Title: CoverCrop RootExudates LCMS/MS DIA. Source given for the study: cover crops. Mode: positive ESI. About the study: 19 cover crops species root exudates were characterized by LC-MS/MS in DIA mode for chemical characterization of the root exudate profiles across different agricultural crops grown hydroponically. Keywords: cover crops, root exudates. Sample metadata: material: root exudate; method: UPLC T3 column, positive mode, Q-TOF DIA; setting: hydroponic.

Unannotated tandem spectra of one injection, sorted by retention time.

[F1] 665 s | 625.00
98.9615 12
118.0419 9
133.0658 12
201.0467 14
256.2643 81
257.2664 11
274.1598 11
279.0941 18
284.2376 9
292.2055 11
296.2370 11
296.3312 35
298.2542 10
306.2798 12
308.2380 9
310.2518 11
318.2795 9
322.2521 9
324.2867 12
330.3156 17
336.3633 27
342.3153 15
344.3327 10
355.2818 12
368.4253 9
385.1780 29
399.3080 18
443.3341 34
487.3595 41
488.3668 9
494.4724 100
495.4754 33
531.2746 9
531.3864 36
575.4128 29
619.4399 24

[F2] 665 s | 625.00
95.0858 13
98.9619 15
100.0765 12
121.1017 11
133.0651 12
135.1168 11
201.0473 23
256.2639 50
262.1599 10
279.0941 23
292.2057 12
296.2373 14
296.3315 33
298.2533 11
306.2787 14
308.2382 11
310.2533 16
318.2784 11
322.2525 11
324.2838 21
330.3158 20
336.3627 19
342.3144 17
344.3315 11
355.2823 16
368.4254 12
385.1782 31
399.3086 20
443.3344 40
487.3600 44
494.4721 100
495.4751 36
496.3294 11
531.3866 39
575.4122 32
619.4383 24

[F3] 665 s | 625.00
83.0855 13
93.0702 12
95.0857 20
97.1011 15
98.9615 13
100.0759 13
107.0861 12
109.1014 13
121.1016 15
135.1170 17
149.1330 12
201.0468 17
256.2630 22
262.1593 12
279.0934 21
282.2793 19
292.2059 11
296.2372 14
296.3308 22
306.2796 13
310.2526 14
324.2848 18
330.3146 19
336.3633 13
342.3139 17
344.3311 13
355.2819 20
385.1779 32
399.3081 16
443.3343 33
487.3587 37
494.4719 100
495.4744 32
531.3853 31
575.4129 27
619.4379 20

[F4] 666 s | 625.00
81.0701 12
83.0859 14
93.0693 11
95.0857 19
97.1014 17
98.9617 11
100.0758 12
107.0858 14
109.1017 14
121.1013 17
135.1171 21
149.1325 12
201.0465 15
247.2427 14
265.2532 11
279.0943 15
282.2794 22
292.2067 11
296.2372 11
296.3322 12
306.2800 11
310.2527 11
324.2835 15
330.3152 14
342.3152 15
355.2823 17
385.1784 22
399.3076 13
443.3345 27
487.3601 26
494.4721 100
495.4759 35
496.3289 11
531.3874 22
575.4125 19
619.4387 14

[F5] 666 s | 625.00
69.0703 11
81.0705 12
83.0856 14
93.0705 13
95.0860 19
97.1014 18
98.9614 8
100.0764 12
107.0859 12
109.1018 14
111.1168 8
121.1012 16
135.1172 19
149.1328 12
201.0467 11
247.2429 15
265.2530 9
279.0944 11
282.2802 23
296.2375 10
306.2800 8
310.2538 9
324.2842 12
330.3158 9
342.3148 11
355.2822 15
385.1782 15
399.3087 9
443.3347 18
487.3590 20
494.4721 100
495.4759 35
496.3289 10
531.3860 16
575.4131 12
619.4388 9

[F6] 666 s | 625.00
69.0701 10
81.0702 13
83.0857 16
93.0697 11
95.0855 18
97.0650 7
97.1012 17
100.0763 11
107.0856 12
109.1014 13
111.1171 8
121.1009 17
135.1170 19
149.1328 12
201.0469 10
247.2422 15
262.1598 8
265.2534 11
279.0934 11
282.2791 24
296.2378 10
306.2788 8
310.2527 8
324.2845 9
330.3150 8
342.3146 10
355.2818 14
385.1783 11
399.3098 8
443.3337 15
487.3591 16
494.4720 100
495.4753 36
496.3290 10
531.3868 12
575.4118 10

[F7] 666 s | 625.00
69.0699 11
81.0703 12
83.0857 17
93.0699 13
95.0857 18
97.1011 18
98.9623 8
100.0759 12
107.0859 13
109.1014 12
111.0805 8
111.1169 8
121.1013 18
135.1172 19
149.1324 12
201.0468 10
247.2429 15
262.1588 7
265.2527 12
279.0941 11
282.2793 25
296.2371 10
306.2795 8
310.2533 9
324.2800 10
342.3147 8
355.2818 14
385.1780 10
407.2409 7
443.3336 13
487.3600 14
494.4720 100
495.4751 35
496.3278 10
531.3859 11
575.4120 10

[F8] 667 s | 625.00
69.0699 11
81.0700 13
83.0857 15
93.0702 13
95.0858 19
97.1014 18
98.9621 8
100.0762 11
107.0861 13
109.1017 15
111.0810 8
111.1170 9
121.1014 19
135.1172 17
149.1328 13
163.1485 7
201.0463 12
247.2427 15
262.1596 8
265.2536 12
279.0941 12
282.2800 27
296.2375 12
298.2532 8
306.2804 9
310.2524 9
342.3150 10
355.2822 14
385.1786 11
443.3346 14
487.3599 15
494.4719 100
495.4753 33
496.3284 12
531.3877 11
575.4135 9

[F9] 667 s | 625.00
69.0703 11
81.0702 12
83.0860 15
93.0703 13
95.0858 18
97.1012 18
98.9615 10
100.0759 13
107.0860 13
109.1017 14
121.1013 18
135.1167 18
149.1324 11
201.0472 13
247.2427 14
262.1593 9
265.2534 12
276.1740 9
279.0937 15
282.2792 24
292.2067 9
296.2374 15
298.2538 10
306.2795 9
310.2531 11
318.2798 9
324.2812 12
342.3157 12
355.2820 17
385.1790 12
443.3324 15
487.3596 15
494.4725 100
495.4758 34
496.3292 16
531.3868 11

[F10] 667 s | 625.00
69.0702 11
81.0703 12
83.0859 13
93.0704 11
95.0861 18
97.1018 15
98.9618 14
100.0761 14
107.0857 12
109.1013 14
121.1017 16
135.1168 16
201.0473 19
247.2425 11
265.2533 10
276.1756 11
279.0941 21
282.2794 22
296.2379 20
298.2534 15
306.2788 14
310.2540 18
318.2791 11
324.2887 10
330.3156 11
342.3157 17
355.2829 25
385.1789 15
399.3080 11
443.3337 19
487.3582 17
494.4723 100
495.4749 33
496.3291 25
496.8301 13
531.3870 13

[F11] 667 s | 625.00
81.0710 13
95.0858 19
97.1012 15
98.9620 21
100.0762 17
109.1018 13
121.1008 14
135.1172 17
201.0463 25
276.1749 20
278.1902 12
279.0937 26
282.2801 19
292.2074 15
296.2377 31
298.2524 19
306.2791 19
308.2370 13
310.2541 24
318.2808 16
322.2549 15
324.2871 15
330.3159 13
342.3147 26
350.3797 13
355.2824 33
385.1792 18
399.3081 16
443.3352 29
487.3587 25
494.4723 100
495.4758 32
496.3293 42
496.8321 20
531.3854 15
575.4133 12

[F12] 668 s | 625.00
95.0863 23
98.9621 30
100.0762 21
109.1023 17
201.0466 44
267.0007 31
276.1740 29
278.1923 21
279.0941 40
292.2065 25
296.2373 42
298.2536 34
306.2791 28
308.2379 21
310.2537 38
312.2700 19
318.2805 22
322.2534 23
324.2781 26
330.3155 18
340.2996 18
342.3150 41
350.3790 18
354.3179 19
355.0703 25
355.2817 41
368.4262 18
385.1797 25
399.3094 22
443.3349 42
487.3593 34
494.4722 100
495.4756 30
496.3298 59
496.8317 31
531.3862 21

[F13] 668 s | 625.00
95.0860 25
98.9616 39
100.0757 27
201.0466 59
266.9993 68
270.2802 44
276.1747 47
278.1895 34
279.0939 59
292.2058 38
294.2211 26
296.2366 51
298.2537 51
306.2798 42
308.2367 28
310.2535 54
318.2806 41
322.2517 33
330.3156 29
340.3001 25
342.3150 55
350.3785 33
354.3159 24
355.0703 63
355.2812 58
356.3306 25
362.3789 23
385.1800 35
399.3097 31
443.3347 56
487.3588 47
494.4724 100
495.4750 35
496.3293 95
496.8307 44
531.3886 26

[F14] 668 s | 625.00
95.0855 24
98.9613 40
100.0762 26
201.0466 52
266.9994 100
270.2795 73
274.1609 26
276.1736 43
278.1912 33
279.0939 59
292.2069 33
294.2208 23
296.2367 52
298.2522 48
306.2228 24
306.2788 38
310.2530 48
313.2664 27
318.2793 35
322.2524 30
324.2703 28
330.3154 31
340.2997 24
342.3149 51
350.3772 23
354.3140 24
355.0698 85
355.2811 41
356.0710 24
385.1772 27
399.3076 30
443.3336 51
487.3556 49
494.4723 69
496.3284 97
496.8321 44

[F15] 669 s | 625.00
98.9619 34
100.0758 20
201.0472 53
266.9998 100
268.0004 20
268.9948 19
270.2795 75
276.1751 32
278.1898 24
279.0945 45
292.2058 21
296.2370 31
298.2526 38
306.2800 32
308.2379 20
310.2539 40
318.2798 25
322.2537 26
330.3165 23
340.3005 18
342.3138 38
350.3787 18
354.3159 18
355.0704 86
355.2831 30
356.0717 26
356.3320 19
385.1784 20
399.3072 20
429.2623 27
443.3350 42
487.3582 39
494.4726 36
496.3289 74
496.8298 37
531.3866 20

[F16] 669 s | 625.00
98.9618 24
100.0763 20
201.0469 41
266.9992 100
267.9998 22
268.9899 24
270.2791 84
274.1603 17
276.1748 27
278.1912 22
279.0940 44
292.2064 22
294.2216 17
296.2379 27
298.2527 38
306.2788 28
308.2369 18
310.2534 34
313.2672 17
318.2796 23
322.2537 23
324.2716 19
330.3156 27
340.2997 17
342.3159 36
355.0702 85
355.2819 20
356.0715 28
385.1768 18
399.3097 23
429.2612 27
443.3332 38
487.3587 31
494.4731 22
496.3295 74
496.8307 32

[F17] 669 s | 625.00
98.9617 24
100.0765 17
201.0463 39
266.9991 100
267.9998 20
270.2801 84
274.1591 16
276.1750 25
278.1897 22
279.0941 41
292.2060 21
294.2220 16
296.2368 23
298.2540 37
306.2804 26
308.2372 17
310.2531 33
312.2695 19
318.2791 22
322.2523 21
324.2706 19
330.3152 22
342.3150 34
355.0702 85
356.0715 28
356.3323 16
357.0685 16
385.1802 19
399.3102 23
429.2621 28
443.3333 35
487.3553 32
494.4715 16
496.3279 65
496.8303 33
531.3854 16

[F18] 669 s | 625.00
98.9614 28
100.0765 21
201.0466 48
266.9993 100
268.0001 21
270.2795 85
274.1598 24
276.1749 25
278.1907 25
279.0943 46
292.2063 24
296.2368 24
298.2538 43
306.2794 31
310.2530 39
312.2687 19
318.2801 27
322.2529 26
324.2675 18
330.3160 23
342.3153 39
344.3322 22
354.3154 18
355.0699 91
356.0707 27
356.3319 20
357.0689 18
376.3172 20
385.1785 19
399.3077 23
429.2618 35
443.3340 42
487.3566 35
496.3288 77
496.8303 42
531.3851 18

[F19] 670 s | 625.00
98.9618 30
100.0760 23
201.0468 51
266.9995 87
270.2793 72
274.1599 31
276.1758 29
278.1898 29
279.0939 52
292.2052 30
296.2377 28
298.2535 46
306.2788 34
308.2375 24
310.2534 43
312.2681 22
318.2809 31
322.2524 25
328.3016 19
330.3138 26
342.3159 40
344.3293 23
354.3155 18
355.0692 76
356.0707 22
356.3314 22
376.3188 26
385.1773 25
399.3111 27
429.2609 30
443.3346 47
487.3565 40
495.4044 28
496.3273 100
496.8315 45
497.3316 19

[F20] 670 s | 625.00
98.9617 34
100.0758 23
201.0470 48
262.1606 20
266.9994 52
270.2795 51
274.1591 32
276.1740 30
278.1903 28
279.0942 49
292.2065 28
296.2369 26
298.2539 51
306.2792 33
308.2379 23
310.2538 43
312.2683 23
318.2800 32
322.2531 27
324.2698 22
330.3156 21
342.3153 40
344.3306 25
355.0709 51
356.3311 24
376.3180 22
385.1788 23
399.3080 22
416.3878 21
429.2605 21
443.3331 45
487.3595 37
495.4045 30
496.3287 100
496.8305 45
531.3883 19

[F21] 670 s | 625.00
98.9614 33
100.0768 26
201.0470 47
262.1600 29
267.0000 26
270.2801 34
274.1596 36
276.1751 25
278.1902 30
279.0933 47
292.2058 30
296.2389 30
298.2530 42
306.2798 35
308.2387 23
310.2540 42
312.2688 22
318.2798 32
322.2522 27
330.3152 23
342.3167 36
344.3317 27
350.3780 27
354.3175 20
355.0711 24
356.3324 20
365.3167 31
385.1793 25
399.3094 22
416.3895 24
443.3342 41
487.3582 32
495.4046 33
496.3291 100
496.8310 44
597.5223 21

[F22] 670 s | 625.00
98.9617 37
100.0761 29
115.0866 54
201.0471 53
262.1596 30
270.2799 35
274.1601 41
276.1751 31
278.1906 32
279.0943 55
284.2383 24
292.2069 35
296.2378 29
298.2528 46
306.2789 40
308.1443 32
308.2375 28
310.2537 49
312.2687 25
318.2796 35
322.2522 30
342.3158 39
344.3314 35
350.3784 35
356.3327 23
365.3168 95
366.3144 38
383.3274 53
385.1793 30
399.3078 28
416.3900 28
443.3342 47
487.3582 33
495.4053 37
496.3287 100
496.8317 47

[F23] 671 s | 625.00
98.9621 24
100.0761 16
115.0870 63
149.0969 25
201.0471 35
262.1593 22
270.2800 28
274.1598 19
276.1746 18
278.1906 20
279.0942 33
292.2060 20
296.2378 22
298.2533 26
306.2794 22
308.1450 26
308.2371 17
310.2549 30
318.2813 21
322.2538 20
324.2704 17
342.3161 25
344.3317 27
350.3779 24
365.3162 100
366.3145 45
383.3269 58
385.1786 19
399.3088 16
410.3779 23
443.3345 25
487.3600 18
495.4050 20
496.3288 60
496.8328 26
574.4963 34

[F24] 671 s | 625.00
98.9619 12
115.0867 57
121.1016 11
131.0853 12
149.0964 27
201.0464 16
262.1599 11
270.2798 28
274.1599 11
278.1909 11
279.0935 17
292.2068 12
296.2379 11
298.2541 14
306.2794 12
308.1440 16
308.2372 11
310.2529 15
318.2809 10
322.2533 11
342.3161 13
344.3314 17
350.3784 16
365.3161 100
366.3143 40
383.3272 57
384.3309 14
385.1790 12
410.3775 30
443.3343 15
487.3597 11
495.4040 10
496.3286 35
496.8310 17
574.4979 39
575.5016 15

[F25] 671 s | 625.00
98.9621 9
115.0868 56
121.1019 10
131.0854 11
149.0962 28
201.0474 12
270.2795 38
278.1914 8
279.0942 12
284.2394 8
292.2066 8
296.2376 8
298.2534 9
306.2796 9
308.1455 11
308.2377 7
310.2546 11
318.2795 8
322.2531 7
342.3158 9
344.3307 12
347.3070 9
350.3785 9
365.3167 100
366.3137 36
383.3276 57
384.3312 14
385.1805 7
410.3779 34
411.3807 8
443.3350 11
487.3584 7
496.3289 21
496.8305 11
574.4988 43
575.5024 18

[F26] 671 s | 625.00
98.9620 6
115.0868 54
121.1011 9
131.0854 10
149.0962 26
201.0465 11
270.2797 47
271.2832 8
279.0945 12
292.2059 6
296.2385 6
298.2527 6
306.2794 7
308.1445 7
310.2535 9
312.2688 6
318.2794 6
322.2529 6
326.2834 6
342.3157 8
344.3316 12
347.3050 9
350.3784 7
365.3161 100
366.3134 37
383.3269 54
384.3301 13
385.1792 6
410.3779 32
411.3817 8
443.3335 7
487.3592 6
496.3291 16
496.8312 7
574.4979 41
575.5016 17

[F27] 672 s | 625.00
98.9617 6
115.0870 56
121.1012 8
131.0858 9
149.0962 22
201.0468 8
270.2797 55
271.2833 10
279.0941 9
284.2378 5
292.2060 5
296.2375 5
306.2794 5
308.2371 5
310.2541 7
318.2804 6
322.2531 4
342.3144 5
344.3318 11
347.3058 10
350.3793 6
356.3321 5
365.3165 100
366.3139 38
367.3154 5
383.3274 58
384.3300 13
385.1787 5
410.3783 26
411.3823 8
443.3346 7
487.3611 5
496.3294 14
496.8298 6
574.4986 35
575.5020 15

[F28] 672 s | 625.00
98.9618 5
115.0868 55
121.1016 6
131.0856 8
149.0964 18
201.0468 9
270.2794 66
271.2832 12
279.0940 8
284.2375 4
292.2068 5
296.2384 5
298.2535 4
306.2792 5
310.2526 6
318.2797 5
322.2535 5
326.2851 4
342.3162 5
344.3312 10
347.3057 9
350.3788 5
365.3159 100
366.3128 37
367.3146 5
383.3267 56
384.3294 14
385.1782 5
410.3781 22
411.3813 6
443.3334 6
487.3608 5
496.3278 11
496.8306 5
574.4985 29
575.5018 12

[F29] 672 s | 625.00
98.9619 6
115.0870 55
121.1009 5
131.0858 6
149.0960 15
201.0470 9
270.2796 82
271.2831 14
276.1753 6
278.1909 5
279.0939 9
292.2073 6
296.2379 6
298.2523 5
306.2801 6
310.2528 7
312.2699 5
318.2787 5
342.3155 6
344.3318 11
347.3067 9
350.3792 6
365.3163 100
366.3136 36
367.3153 6
383.3272 57
384.3309 13
385.1790 7
410.3777 18
429.2631 6
443.3338 6
487.3599 5
496.3280 11
496.8308 6
574.4981 24
575.5015 10

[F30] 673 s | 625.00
98.9621 7
115.0868 55
121.1011 6
131.0855 6
149.0959 13
201.0467 12
270.2795 100
271.2825 17
276.1758 12
278.1906 6
279.0949 13
292.2061 7
296.2380 8
298.2536 6
306.2792 7
308.2380 7
310.2533 9
318.2783 7
322.2516 6
342.3161 8
344.3319 15
347.3065 9
356.3319 7
365.3162 100
366.3135 36
383.3269 59
384.3309 12
385.1781 11
410.3766 17
429.2604 9
443.3344 9
487.3608 6
496.3285 13
496.8311 7
574.4989 22
575.5012 10

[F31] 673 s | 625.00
98.9617 10
100.0756 8
115.0869 46
121.1013 6
149.0964 11
201.0468 13
270.2795 100
271.2824 16
276.1748 20
278.1898 9
279.0945 13
292.2056 9
296.2376 8
298.2545 7
306.2794 9
308.2380 8
310.2534 11
312.2700 7
318.2790 9
322.2538 8
342.3163 10
344.3318 17
347.3058 7
356.3292 7
365.3167 85
366.3138 31
383.3271 49
384.3309 10
385.1793 16
410.3773 15
429.2623 11
443.3337 9
487.3624 6
496.3293 16
496.8316 7
574.4980 18

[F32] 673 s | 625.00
95.0865 9
98.9616 12
100.0765 9
115.0867 42
149.0965 12
201.0467 19
270.2798 100
271.2835 15
276.1750 40
277.1777 11
278.1899 13
279.0945 23
292.2057 12
296.2379 12
298.2545 9
306.2789 13
308.2379 9
310.2531 16
312.2688 10
318.2805 13
322.2536 11
338.3792 11
342.3157 12
344.3318 21
356.3313 10
365.3162 72
366.3126 30
383.3270 43
385.1787 24
410.3771 14
429.2603 14
443.3354 13
487.3600 10
496.3279 18
496.8333 10
574.4981 17

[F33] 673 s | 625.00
95.0865 16
98.9615 18
100.0761 15
115.0869 41
149.0959 17
201.0470 33
270.2794 100
271.2837 16
276.1746 84
277.1772 21
278.1898 25
279.0941 30
292.2062 21
296.2377 19
298.2535 13
306.2789 19
308.2380 15
310.2524 28
312.2688 16
318.2793 19
322.2544 18
340.2993 13
342.3156 19
344.3311 32
356.3306 16
365.3162 74
366.3137 30
383.3270 41
385.1783 46
399.3070 13
410.3766 18
429.2617 24
443.3341 24
487.3595 16
496.3303 31
574.4976 19

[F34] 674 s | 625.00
98.9614 18
100.0758 13
115.0865 22
149.0967 11
201.0473 28
270.2790 50
276.1750 100
277.1782 23
278.1890 23
279.0935 28
292.2063 18
296.2368 14
298.2509 13
306.2794 19
308.2391 15
310.2528 26
312.2676 15
318.2789 18
322.2530 16
324.2684 13
340.2999 13
342.3152 20
344.3314 22
350.3787 26
356.3315 17
365.3158 40
366.3130 16
383.3275 22
385.1782 46
410.3763 13
429.2621 22
443.3350 20
487.3603 14
496.3289 27
496.8304 12
574.4990 14

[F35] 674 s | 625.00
95.0860 11
98.9626 14
100.0763 14
115.0866 13
201.0465 24
270.2797 21
276.1750 100
277.1778 21
278.1902 21
279.0937 24
292.2064 17
296.2389 16
298.2527 10
306.2798 16
308.2375 13
310.2523 21
312.2698 12
318.2806 16
322.2532 15
324.2679 10
330.3152 10
342.3151 15
344.3308 17
350.3782 76
351.3811 16
356.3313 15
364.3925 11
365.3165 21
383.3283 10
385.1783 38
399.3084 10
429.2618 21
443.3341 18
487.3609 12
496.3293 19
514.4985 23

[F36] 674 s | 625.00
95.0856 5
98.9616 7
100.0764 5
201.0473 12
207.1062 5
270.2802 5
276.1750 50
277.1784 11
278.1889 11
279.0941 11
292.2059 7
296.2364 6
298.2528 5
306.2799 7
308.2378 6
310.2534 10
312.2693 6
318.2802 7
322.2535 7
324.2695 5
330.3158 5
342.3155 7
344.3315 7
350.3784 100
351.3815 24
356.3314 6
364.3946 5
365.3161 6
385.1785 21
399.3098 5
429.2616 10
443.3336 7
487.3612 6
496.3294 9
514.4991 29
515.5028 11

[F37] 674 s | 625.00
95.0865 3
98.9619 3
100.0763 3
201.0473 7
207.1052 3
268.3008 6
276.1751 29
277.1792 6
278.1900 6
279.0934 6
290.1909 3
292.2062 4
296.2365 3
306.2794 4
308.2376 3
310.2534 6
312.2677 3
318.2799 4
322.2541 3
324.2695 3
330.3167 3
342.3172 4
344.3316 3
350.3784 100
351.3822 24
356.3309 4
364.3945 3
385.1791 12
399.3094 3
429.2633 6
443.3347 5
487.3605 3
496.3289 4
512.5038 4
514.4991 30
515.5029 11

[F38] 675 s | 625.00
98.9619 3
100.0761 2
201.0469 5
232.0760 2
268.3008 6
276.1753 20
277.1783 4
278.1903 4
279.0940 5
290.1913 3
292.2067 3
296.2376 2
298.2541 2
306.2802 3
308.2380 2
310.2542 4
312.2697 2
318.2804 3
322.2540 3
330.3168 3
342.3160 3
344.3321 2
350.3783 100
351.3821 25
352.3876 3
356.3307 3
364.3948 2
385.1784 9
429.2615 4
443.3355 3
487.3607 2
496.3283 3
512.5042 5
514.4993 30
515.5028 10

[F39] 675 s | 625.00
98.9617 2
201.0471 4
232.0766 3
268.3007 6
276.1753 15
277.1789 3
278.1894 4
279.0942 4
290.1921 2
292.2072 3
296.2385 2
306.2786 3
308.2376 2
310.2534 4
318.2810 2
324.2699 2
330.3145 3
342.3156 2
344.3315 2
350.3784 100
351.3818 24
352.3869 3
356.3324 3
385.1791 8
429.2612 2
443.3335 3
487.3622 2
496.3287 2
512.5048 5
514.4988 29
515.5020 11

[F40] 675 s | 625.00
98.9617 3
201.0467 4
232.0762 3
268.3001 6
270.2798 2
276.1751 13
277.1793 3
278.1903 4
279.0944 5
290.1915 3
292.2060 2
296.2381 2
306.2796 3
308.2385 2
310.2537 4
318.2790 3
322.2530 2
324.2697 2
330.3149 3
342.3153 3
344.3314 3
350.3782 100
351.3815 26
352.3870 2
356.3319 3
364.3935 2
385.1785 9
443.3337 3
487.3597 2
496.3290 2
512.5033 5
514.4987 30
515.5015 10
